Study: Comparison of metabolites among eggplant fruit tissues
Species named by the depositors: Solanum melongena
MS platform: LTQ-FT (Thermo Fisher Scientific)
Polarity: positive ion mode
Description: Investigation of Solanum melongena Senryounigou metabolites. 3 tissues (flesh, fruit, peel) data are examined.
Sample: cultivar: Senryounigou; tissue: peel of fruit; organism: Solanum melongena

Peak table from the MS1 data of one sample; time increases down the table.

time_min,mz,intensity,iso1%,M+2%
26.28,376.019,2.0e3,-,-
26.28,1494.780,1.4e3,-,-
26.32,236.184,2.2e3,-,-
26.32,1120.823,6.9e2,-,-
26.41,796.433,2.0e3,-,-
26.41,796.500,1.8e3,-,-
26.41,236.185,7.8e2,-,-
26.45,1034.424,2.0e3,-,-
26.45,470.358,1.2e3,-,-
26.45,1101.823,1.0e3,-,-
26.45,609.320,9.3e2,-,-
26.49,1017.396,2.1e3,66,-
26.49,796.457,1.2e3,-,-
26.49,811.398,8.5e2,-,-
26.49,189.015,8.3e2,-,-
26.53,496.306,2.0e3,-,-
26.53,625.253,1.9e3,-,-
26.53,308.001,1.1e3,-,-
26.53,1140.704,7.9e2,-,-
26.57,405.204,1.1e3,-,-
26.57,1102.537,8.6e2,-,-
26.57,524.362,8.5e2,-,-
26.57,1132.703,6.3e2,-,-
26.61,780.443,3.4e3,45,-
26.61,378.016,2.3e3,-,-
26.61,626.280,1.2e3,-,-
26.61,780.402,1.1e3,-,-
26.61,610.234,7.2e2,-,-
26.65,577.385,2.6e3,-,-
26.65,376.019,2.2e3,-,-
26.65,541.282,2.0e3,-,-
26.65,304.641,1.5e3,-,-
26.65,811.464,7.9e2,-,-
26.68,379.039,3.7e3,-,-
26.68,198.185,1.2e3,-,-
26.68,609.206,8.7e2,-,-
26.68,235.170,6.2e2,-,-
26.72,609.267,3.1e3,-,-
26.72,482.327,2.4e3,-,-
26.72,810.393,1.8e3,-,-
26.72,378.010,7.8e2,-,-
26.72,497.369,6.9e2,-,-
26.76,1004.508,3.9e3,-,-
26.76,799.494,3.0e3,-,-
26.76,1118.774,2.9e3,-,-
26.76,663.301,2.5e3,-,-
26.76,625.291,8.9e2,-,-
26.76,1119.605,7.8e2,-,-
26.80,680.328,4.2e3,-,-
26.80,1494.790,1.7e3,-,-
26.80,646.295,1.2e3,-,-
26.80,1119.556,8.1e2,-,-
26.84,645.291,1.4e3,-,-
26.84,810.851,1.2e3,-,-
26.84,1140.563,1.1e3,-,-
26.84,522.361,1.1e3,-,-
26.88,794.481,1.7e3,62,-
26.88,794.418,1.3e3,79,-
26.88,611.288,1.3e3,-,-
26.88,379.045,8.4e2,-,-
26.91,559.338,3.4e3,-,-
26.91,376.048,2.0e3,-,-
26.91,249.206,1.9e3,-,-
26.91,377.044,1.2e3,-,-
26.91,794.504,1.0e3,-,-
26.91,610.271,7.2e2,-,-
26.91,266.226,7.0e2,-,-
26.95,1139.699,1.5e3,-,-
26.95,380.022,1.5e3,-,-
26.95,1147.757,1.4e3,-,-
26.95,782.418,1.4e3,-,-
26.95,794.373,1.4e3,-,-
26.95,378.050,1.1e3,-,-
26.95,782.502,9.3e2,-,-
26.95,714.516,9.3e2,-,-
26.95,782.433,7.9e2,-,-
26.99,783.463,3.4e3,-,-
26.99,784.476,3.2e3,-,-
26.99,610.310,9.2e2,-,-
26.99,1118.599,8.6e2,-,-
27.03,811.920,2.8e3,-,-
27.03,380.027,1.1e3,-,-
27.03,524.400,7.1e2,-,-
27.07,794.440,1.2e3,-,-
27.07,610.299,1.1e3,-,-
27.07,189.015,7.4e2,-,-
27.11,522.356,2.0e3,-,-
27.11,405.197,1.3e3,-,-
27.11,1102.824,1.3e3,-,-
27.14,378.016,2.2e3,-,-
27.14,524.362,2.0e3,-,-
27.14,796.434,1.2e3,-,-
27.14,447.251,9.4e2,-,-
27.18,266.233,1.8e3,-,-
27.18,798.449,1.2e3,-,-
27.18,563.370,1.0e3,-,-
27.18,799.446,1.0e3,-,-
27.18,498.332,9.5e2,-,-
27.18,497.283,6.5e2,-,-
27.22,377.041,1.8e3,-,-
